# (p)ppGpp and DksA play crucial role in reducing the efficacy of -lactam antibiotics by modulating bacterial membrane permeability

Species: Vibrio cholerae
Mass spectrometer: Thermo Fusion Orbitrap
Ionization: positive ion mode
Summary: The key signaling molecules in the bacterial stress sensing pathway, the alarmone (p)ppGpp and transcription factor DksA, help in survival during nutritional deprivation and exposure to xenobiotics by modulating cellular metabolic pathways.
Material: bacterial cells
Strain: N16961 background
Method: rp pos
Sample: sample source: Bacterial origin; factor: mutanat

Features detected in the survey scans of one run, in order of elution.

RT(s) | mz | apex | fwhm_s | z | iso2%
10 | 173.0802 | 4.3e3 | 16 | - | -
11 | 195.1012 | 4.2e3 | 12 | - | -
11 | 231.1956 | 4.0e3 | 12 | - | -
15 | 141.0911 | 1.3e4 | 30 | - | -
15 | 194.1621 | 3.8e3 | 16 | - | -
17 | 115.0386 | 5.6e3 | 11 | - | -
19 | 183.1013 | 7.3e3 | 14 | - | -
19 | 104.0707 | 4.0e3 | 11 | - | -
19 | 103.0391 | 3.8e3 | 25 | - | -
20 | 129.0547 | 5.9e3 | 14 | - | -
20 | 143.9591 | 4.3e3 | 16 | - | -
20 | 265.2163 | 4.1e3 | 23 | - | -
20 | 139.0391 | 3.9e3 | 9 | - | -
20 | 97.0077 | 3.5e3 | 11 | - | -
20 | 300.2616 | 3.5e3 | 11 | - | -
22 | 241.2527 | 6.0e3 | 25 | - | -
22 | 141.0139 | 5.3e3 | 18 | - | -
22 | 90.0632 | 4.1e3 | 12 | - | -
22 | 136.0758 | 3.9e3 | 12 | - | -
22 | 104.0343 | 3.4e3 | 11 | - | -
24 | 211.1329 | 4.8e3 | 12 | - | -
26 | 169.1223 | 1.1e4 | 12 | - | -
26 | 183.1012 | 9.0e3 | 12 | - | -
26 | 115.0503 | 4.2e3 | 21 | - | -
27 | 267.2320 | 4.8e3 | 11 | - | -
27 | 141.0659 | 4.3e3 | 18 | - | -
27 | 464.1318 | 4.2e3 | 11 | - | -
27 | 112.0758 | 4.1e3 | 9 | - | -
27 | 107.9506 | 3.9e3 | 19 | - | -
27 | 306.2428 | 3.7e3 | 14 | - | -
27 | 163.0754 | 3.5e3 | 21 | - | -
27 | 267.1956 | 3.3e3 | 16 | - | -
29 | 171.1016 | 8.0e3 | 14 | - | -
29 | 449.1216 | 6.2e3 | 25 | - | -
29 | 136.1050 | 4.0e3 | 9 | - | -
33 | 161.0122 | 4.2e4 | 5 | - | -
33 | 125.9864 | 4.1e4 | 5 | - | -
33 | 166.9864 | 2.7e4 | 7 | - | -
33 | 131.0017 | 1.7e4 | 7 | - | -
36 | 301.1410 | 3.6e4 | 9 | - | -
36 | 175.1094 | 3.4e4 | 9 | - | -
36 | 185.1148 | 3.3e4 | 7 | - | -
36 | 441.2975 | 3.3e4 | 9 | - | -
36 | 225.1826 | 2.2e4 | 14 | - | -
36 | 273.1672 | 1.0e4 | 12 | - | -
42 | 173.0209 | 3.9e4 | 7 | - | -
42 | 225.0159 | 3.5e4 | 7 | - | -
42 | 150.1125 | 3.5e4 | 9 | - | -
42 | 192.9872 | 3.1e4 | 5 | - | -
43 | 87.0442 | 3.2e4 | 7 | - | -
43 | 131.0340 | 3.1e4 | 5 | - | -
43 | 360.0691 | 2.4e4 | 7 | - | -
43 | 86.0602 | 1.1e4 | 23 | - | -
45 | 132.0656 | 1.1e4 | 28 | - | -
47 | 257.0744 | 2.9e4 | 7 | - | -
47 | 177.0070 | 2.5e4 | 5 | - | -
47 | 207.0976 | 2.4e4 | 7 | - | -
47 | 115.0370 | 2.4e4 | 5 | - | -
47 | 138.0550 | 1.9e4 | 7 | - | -
47 | 114.0550 | 1.7e4 | 9 | - | -
47 | 405.0096 | 1.2e4 | 18 | - | -
49 | 276.1190 | 3.9e4 | 7 | - | -
49 | 145.0496 | 3.8e4 | 9 | - | -
49 | 186.0761 | 3.5e4 | 7 | - | -
49 | 127.0391 | 3.0e4 | 19 | - | -
49 | 85.0286 | 1.9e4 | 12 | - | -
49 | 88.0395 | 1.9e4 | 7 | - | -
49 | 163.0602 | 1.8e4 | 9 | - | -
49 | 427.0768 | 1.8e4 | 7 | - | -
49 | 191.1026 | 1.5e4 | 11 | - | -
49 | 97.0285 | 1.4e4 | 12 | - | -
49 | 100.0758 | 1.4e4 | 7 | - | -
49 | 128.0707 | 7.3e3 | 184 | - | -
50 | 543.1323 | 3.1e4 | 7 | - | -
50 | 429.0894 | 3.0e4 | 19 | - | -
50 | 173.0921 | 2.4e4 | 11 | - | -
50 | 851.2640 | 1.9e4 | 7 | - | -
50 | 485.1197 | 1.2e4 | 9 | - | -
50 | 353.0917 | 1.1e4 | 7 | - | -
50 | 187.1078 | 1.1e4 | 14 | - | -
50 | 206.0661 | 1.0e4 | 16 | - | -
50 | 206.1023 | 1.0e4 | 16 | - | -
52 | 630.0709 | 3.1e4 | 14 | - | -
52 | 237.0793 | 1.3e4 | 55 | - | -
54 | 217.0319 | 4.1e4 | 11 | - | -
56 | 130.9652 | 1.3e4 | 18 | - | -
56 | 477.1463 | 5.1e3 | 25 | - | -
57 | 341.0034 | 3.6e4 | 55 | - | -
57 | 165.0910 | 3.4e4 | 53 | - | -
57 | 178.9927 | 3.0e4 | 11 | - | -
57 | 306.9973 | 2.9e4 | 9 | - | -
57 | 234.9536 | 2.2e4 | 11 | - | -
57 | 362.9853 | 2.2e4 | 51 | - | -
57 | 321.9619 | 2.0e4 | 7 | - | -
57 | 233.9458 | 2.0e4 | 11 | - | -
57 | 322.9697 | 1.9e4 | 9 | - | -
57 | 203.0037 | 1.7e4 | 9 | - | -
57 | 204.9924 | 1.7e4 | 9 | - | -
57 | 234.0972 | 1.4e4 | 21 | - | -
57 | 441.0189 | 1.3e4 | 7 | - | -
57 | 172.9847 | 9.7e3 | 7 | - | -
57 | 181.0288 | 5.8e3 | 94 | - | -
57 | 169.0859 | 5.8e3 | 11 | - | -
57 | 270.9528 | 5.4e3 | 7 | - | -
57 | 208.1777 | 5.2e3 | 12 | - | -
57 | 165.1274 | 5.0e3 | 19 | - | -
57 | 86.1047 | 4.4e3 | 11 | - | -
57 | 282.2792 | 4.2e3 | 12 | - | -
59 | 293.0084 | 4.4e4 | 9 | - | -
59 | 189.0734 | 4.1e4 | 12 | - | -
59 | 322.9928 | 4.0e4 | 55 | - | -
59 | 291.0198 | 1.4e4 | 7 | - | -
59 | 183.1016 | 9.6e3 | 53 | - | -
59 | 224.9248 | 7.9e3 | 9 | - | -
59 | 176.9974 | 7.2e3 | 7 | - | -
59 | 421.3223 | 7.1e3 | 12 | - | -
59 | 167.0914 | 6.8e3 | 11 | - | -
59 | 100.0394 | 6.4e3 | 18 | - | -
59 | 431.0682 | 6.0e3 | 51 | - | -
59 | 190.9863 | 5.7e3 | 7 | - | -
59 | 278.1833 | 5.7e3 | 151 | - | -
59 | 223.0029 | 5.5e3 | 7 | - | -
59 | 375.1020 | 5.0e3 | 9 | - | -
61 | 347.0251 | 2.0e4 | 9 | - | -
61 | 129.0660 | 4.0e3 | 23 | - | -
63 | 219.0976 | 3.9e4 | 7 | - | -
63 | 159.0310 | 2.2e4 | 7 | - | -
63 | 256.9600 | 2.1e4 | 7 | - | -
63 | 246.1813 | 1.1e4 | 7 | - | -
63 | 83.0493 | 4.4e3 | 12 | - | -
65 | 240.9876 | 4.1e4 | 9 | - | -
65 | 80.0208 | 3.0e4 | 11 | - | -
65 | 178.9460 | 2.2e4 | 11 | - | -
65 | 194.9902 | 1.8e4 | 11 | - | -
65 | 180.9842 | 1.8e4 | 11 | - | -
65 | 233.1570 | 1.6e4 | 11 | - | -
65 | 223.9436 | 1.0e4 | 7 | - | -
65 | 299.0852 | 1.0e4 | 21 | - | -
65 | 165.0067 | 9.1e3 | 9 | - | -
65 | 317.2122 | 7.5e3 | 12 | - | -
65 | 237.1849 | 6.7e3 | 34 | - | -
65 | 208.9792 | 6.1e3 | 7 | - | -
65 | 116.9772 | 5.6e3 | 7 | - | -
66 | 196.1002 | 2.4e4 | 7 | - | -
66 | 269.1108 | 1.6e4 | 9 | - | -
66 | 391.1824 | 1.1e4 | 7 | - | -
66 | 153.0339 | 5.9e3 | 57 | - | -
66 | 327.0680 | 5.5e3 | 7 | - | -
66 | 295.2303 | 5.4e3 | 7 | - | -
68 | 484.1167 | 4.2e4 | 11 | 1 | -
68 | 153.0537 | 2.6e4 | 7 | - | -
68 | 991.3349 | 9.9e3 | 7 | - | -
68 | 260.1969 | 9.6e3 | 11 | - | -
70 | 395.1423 | 4.6e4 | 7 | - | -
70 | 266.0871 | 1.3e4 | 21 | - | -
70 | 392.3372 | 1.1e4 | 7 | - | -
70 | 212.1254 | 8.7e3 | 7 | - | -
70 | 499.1196 | 8.3e3 | 7 | - | -
72 | 148.0969 | 4.5e4 | 11 | - | -
72 | 130.0864 | 1.9e4 | 28 | - | -
72 | 245.0768 | 1.5e4 | 11 | - | -
72 | 259.0925 | 1.4e4 | 11 | - | -
72 | 189.0870 | 1.1e4 | 11 | - | -
72 | 192.1594 | 9.7e3 | 12 | - | -
72 | 217.1296 | 5.5e3 | 7 | - | -
72 | 93.0128 | 4.7e3 | 18 | - | -
72 | 173.0803 | 4.7e3 | 23 | - | -
73 | 214.9975 | 2.9e4 | 9 | - | -
73 | 205.0707 | 2.9e4 | 9 | - | -
73 | 196.9870 | 2.8e4 | 9 | - | -
73 | 212.9593 | 2.6e4 | 7 | - | -
73 | 211.0689 | 2.2e4 | 9 | - | -
73 | 135.0166 | 2.1e4 | 9 | - | -
73 | 267.0588 | 1.9e4 | 9 | - | -
73 | 441.1109 | 1.7e4 | 9 | - | -
73 | 243.9778 | 1.5e4 | 7 | - | -
73 | 199.0200 | 1.1e4 | 7 | - | -
73 | 257.9570 | 1.0e4 | 7 | - | -
73 | 288.0691 | 7.6e3 | 18 | - | -
75 | 217.0819 | 3.6e4 | 12 | - | -
75 | 240.1078 | 3.5e4 | 9 | - | -
75 | 467.1373 | 2.3e4 | 7 | - | -
75 | 187.0601 | 2.1e4 | 9 | - | -
75 | 370.0524 | 1.7e4 | 20 | - | -
75 | 219.1339 | 1.2e4 | 9 | - | -
75 | 306.3004 | 1.1e4 | 39 | - | -
75 | 239.0639 | 1.0e4 | 11 | - | -
75 | 307.0338 | 6.8e3 | 7 | - | -
75 | 349.0675 | 5.2e3 | 16 | - | -
75 | 136.1050 | 4.1e3 | 12 | - | -
77 | 130.9652 | 1.8e4 | 19 | - | -
77 | 158.0448 | 1.3e4 | 11 | - | -
77 | 271.0901 | 1.2e4 | 14 | - | -
77 | 134.0449 | 1.1e4 | 9 | - | -
77 | 193.0287 | 7.9e3 | 170 | - | -
77 | 181.0712 | 4.5e3 | 37 | - | -
79 | 161.9696 | 6.2e3 | 64 | - | -
79 | 223.1603 | 5.7e3 | 37 | - | -
79 | 235.1540 | 5.4e3 | 37 | - | -
79 | 88.0394 | 5.1e3 | 9 | - | -
